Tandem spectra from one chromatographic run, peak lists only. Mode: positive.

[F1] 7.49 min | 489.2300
168.9573|10.3%
186.9683|100.0%
203.1138|7.3%
204.9790|25.9%
224.9848|28.1%
242.9940|14.1%
317.3398|9.0%
339.2224|14.4%
475.2150|35.9%
489.2333|12.2%

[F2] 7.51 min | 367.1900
116.9720|47.9%
116.9846|29.0%
131.0002|27.6%
143.0006|15.1%
145.0162|26.6%
157.0160|17.7%
158.9956|33.0%
173.0110|74.2%
174.9902|88.3%
177.0058|46.7%
181.0526|20.9%
185.0111|15.8%
187.0266|17.1%
189.0060|72.9%
191.0220|18.2%
199.0263|16.3%
203.0218|22.6%
285.1363|20.2%
303.1463|100.0%
321.1572|74.8%
339.1680|30.1%
344.1739|14.6%

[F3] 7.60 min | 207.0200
115.9642|100.0%
116.9724|5.8%
133.9748|37.4%
156.9908|5.2%
165.9911|6.1%
184.0018|10.1%

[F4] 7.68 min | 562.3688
55.9349|33.3%
71.9297|6.2%
72.9375|11.9%
90.9480|23.9%
107.9501|6.3%
113.9762|6.3%
125.9610|9.1%
129.9714|11.6%
151.9771|13.2%
165.9714|8.6%
224.0504|6.0%
238.0656|21.6%
251.0733|13.2%
252.0814|24.6%
255.0680|19.7%
256.0752|33.7%
265.0862|7.9%
269.0844|25.6%
270.0921|11.0%
306.1282|24.9%
308.1432|100.0%
326.1566|9.5%

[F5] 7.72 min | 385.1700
131.0003|16.0%
140.9846|26.9%
143.0003|21.6%
155.0003|20.8%
157.0161|16.9%
167.0004|16.3%
169.0161|26.4%
170.9951|20.3%
174.9903|41.5%
181.0158|14.2%
185.0109|23.5%
186.9900|15.6%
189.0059|100.0%
190.9992|14.2%
203.0210|16.7%
205.0148|14.3%
209.0110|22.8%
211.0265|23.1%
215.0197|17.5%
223.0269|16.0%
237.0424|14.7%
385.1677|72.0%

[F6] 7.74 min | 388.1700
132.9958|19.8%
142.9802|32.2%
144.9958|17.8%
156.9958|13.7%
159.0120|15.7%
168.9961|15.1%
171.0114|21.7%
172.9906|26.0%
176.9857|41.3%
179.0164|15.9%
187.0066|17.6%
191.0013|100.0%
192.0039|17.7%
192.9962|22.9%
205.0172|15.7%
207.0115|17.4%
211.0066|20.0%
213.0222|30.5%
217.0162|24.8%
225.0228|19.5%
239.0385|13.0%
388.1668|38.3%

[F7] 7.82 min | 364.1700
132.9960|47.1%
142.9805|50.6%
144.9960|39.1%
156.9960|34.0%
159.0116|44.5%
168.9958|33.9%
171.0115|51.0%
172.9909|24.0%
176.9855|72.0%
183.0121|26.4%
185.0271|34.9%
187.0061|50.5%
191.0012|100.0%
193.0323|24.3%
201.0224|29.8%
203.0013|46.2%
205.0172|46.4%
213.0217|42.7%
225.0223|35.9%
227.0387|34.8%
231.0326|83.0%
364.1670|31.8%

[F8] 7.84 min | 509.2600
62.9822|43.1%
88.0395|14.0%
91.9261|7.0%
124.9376|42.9%
131.1564|7.2%
136.0634|5.5%
170.9794|60.2%
238.8463|6.7%
313.1862|5.9%
456.2316|5.8%
463.2228|58.7%
509.2622|100.0%

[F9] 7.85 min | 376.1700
112.0283|3.4%
237.0578|4.0%
238.0659|4.6%
283.1150|3.3%
328.1505|3.5%
330.1646|6.4%
331.1353|5.6%
332.1458|3.4%
333.1509|18.9%
334.1605|17.9%
335.1671|100.0%
336.1706|8.1%
353.1803|3.4%

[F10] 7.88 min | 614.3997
55.9349|10.2%
72.9375|5.5%
90.9478|8.2%
129.9714|4.8%
151.9771|6.8%
183.9820|5.8%
255.0677|4.4%
275.0732|10.6%
277.0891|13.4%
278.0964|16.7%
295.0999|7.4%
332.1426|14.4%
334.1590|100.0%
335.1636|10.7%

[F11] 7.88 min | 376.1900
237.0579|4.3%
238.0661|4.5%
252.0810|3.0%
328.1498|3.7%
330.1649|7.0%
331.1356|4.7%
333.1508|19.4%
334.1626|14.4%
335.1670|100.0%
336.1707|9.8%
376.1920|3.5%

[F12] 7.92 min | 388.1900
140.9850|12.3%
144.9955|11.5%
155.0003|13.1%
157.0157|10.1%
169.0163|11.5%
170.9950|24.5%
174.9905|57.8%
176.9855|13.8%
183.0321|11.0%
185.0113|25.4%
189.0060|100.0%
191.0008|51.6%
199.0259|13.3%
203.0204|14.4%
205.0176|11.6%
213.0422|10.3%
215.0208|11.2%
231.0688|10.3%
239.0585|22.4%
347.1676|47.0%
379.1590|34.2%
388.1889|29.2%

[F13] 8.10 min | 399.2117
57.0703|44.3%
68.9775|6.3%
80.9098|6.2%
91.0518|6.7%
115.9641|12.7%
117.9593|8.8%
133.9754|9.8%
184.0724|13.2%
310.7882|8.0%
399.2126|100.0%

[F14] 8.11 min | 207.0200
115.9642|100.0%
116.9723|5.5%
133.9748|36.3%
156.9908|6.0%
165.9912|6.3%
184.0017|10.2%

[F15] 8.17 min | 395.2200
116.9719|57.2%
116.9846|28.2%
131.0002|36.5%
143.0009|20.3%
145.0158|32.4%
157.0163|8.3%
158.9955|48.9%
170.9948|29.8%
173.0108|70.1%
174.9903|98.5%
177.0062|46.2%
181.0521|11.5%
185.0107|36.0%
187.0267|30.1%
189.0056|100.0%
191.0210|19.2%
195.0682|21.1%
199.0266|23.7%
203.0220|35.8%
313.1686|38.6%
331.1787|99.1%
349.1881|49.8%

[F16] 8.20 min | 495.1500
57.9353|42.6%
116.9721|38.7%
153.9928|40.7%
212.9001|29.0%
233.9000|39.1%
254.9260|67.0%
258.9210|34.8%
268.9416|74.8%
272.9365|100.0%
280.9408|34.8%
282.9563|39.7%
284.9355|30.8%
286.9518|75.9%
290.9466|39.7%
298.9519|29.2%
300.9678|52.4%
302.9469|32.2%
312.1592|89.2%
409.0623|36.3%
412.0955|42.1%
413.0947|49.7%
431.1033|43.6%

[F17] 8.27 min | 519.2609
90.9767|6.0%
104.1073|19.1%
123.0013|4.1%
127.9761|4.2%
146.9826|6.3%
184.0733|9.6%
220.2327|5.7%
519.2614|100.0%

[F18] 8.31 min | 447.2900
52.0706|3.8%
54.0667|4.0%
98.0863|3.8%
98.9844|36.5%
113.0007|4.7%
155.0105|71.0%
183.0419|100.0%
184.8897|4.7%

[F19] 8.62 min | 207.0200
115.9641|100.0%
116.9723|5.4%
133.9747|35.9%
156.9908|5.7%
165.9910|6.1%
184.0016|10.9%

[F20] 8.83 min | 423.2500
116.9718|21.0%
116.9845|14.8%
131.0002|18.7%
145.0159|16.9%
158.9953|27.3%
167.0365|11.5%
170.9947|16.7%
173.0107|42.4%
174.9901|59.0%
177.0060|35.8%
181.0523|16.0%
185.0108|17.8%
187.0266|18.9%
189.0057|73.6%
191.0213|18.0%
195.0678|13.3%
199.0267|19.4%
203.0212|25.1%
341.1985|49.2%
359.2095|100.0%
377.2196|41.9%
395.2305|10.3%

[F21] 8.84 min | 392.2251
68.9430|4.8%
75.9258|4.5%
84.9377|6.5%
102.9485|6.8%
125.9642|39.5%
134.9027|5.1%
149.0229|8.6%
184.0731|6.1%
331.1750|18.2%
333.1871|36.2%
349.1819|8.7%
351.1987|100.0%
352.2005|9.7%
363.1631|11.2%
369.2069|6.7%

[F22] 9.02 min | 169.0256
57.0339|3.8%
86.9412|13.6%
104.9518|17.3%
112.9999|55.5%
117.9596|100.0%
118.9601|10.5%
118.9675|43.6%
119.9573|25.2%
120.9652|10.4%
126.0661|4.8%
126.0773|6.3%
127.9677|12.6%
135.9702|33.7%
137.9675|9.0%
169.0258|10.0%

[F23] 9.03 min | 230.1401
50.0395|2.9%
84.0213|3.5%
148.0865|8.5%
149.0821|5.7%
189.1149|6.6%
196.2126|4.4%
211.1266|15.3%
230.1420|100.0%

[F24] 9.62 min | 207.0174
115.9641|100.0%
116.9721|5.8%
133.9747|37.0%
156.9908|6.3%
165.9911|6.0%
184.0016|11.0%

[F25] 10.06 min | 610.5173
51.0023|5.8%
57.0513|6.0%
112.8757|7.7%
259.1808|8.1%
320.1775|7.5%
327.3924|8.5%
342.7138|7.6%
342.7736|8.6%
610.5200|100.0%

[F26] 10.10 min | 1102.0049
123.1657|3.7%
362.3410|3.4%
546.4867|95.8%
547.4879|32.3%
548.4908|6.8%
576.4995|18.2%
577.5019|18.5%
578.5117|100.0%
579.5144|6.8%
633.0378|3.7%
834.4010|3.6%

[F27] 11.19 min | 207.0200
115.9642|100.0%
116.9720|6.4%
133.9747|31.7%
156.9916|5.0%
165.9914|6.6%
184.0021|10.2%

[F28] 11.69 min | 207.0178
115.9642|100.0%
116.9724|6.3%
133.9748|37.1%
156.9910|5.6%
165.9913|5.4%
184.0019|10.5%

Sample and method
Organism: Mus musculus
Mass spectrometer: Q Exactive
Method: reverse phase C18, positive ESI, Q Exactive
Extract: methanol-water (1:1)
Material: jejunum
Study: ABX 3D Mouse Plates 1-16
Accession: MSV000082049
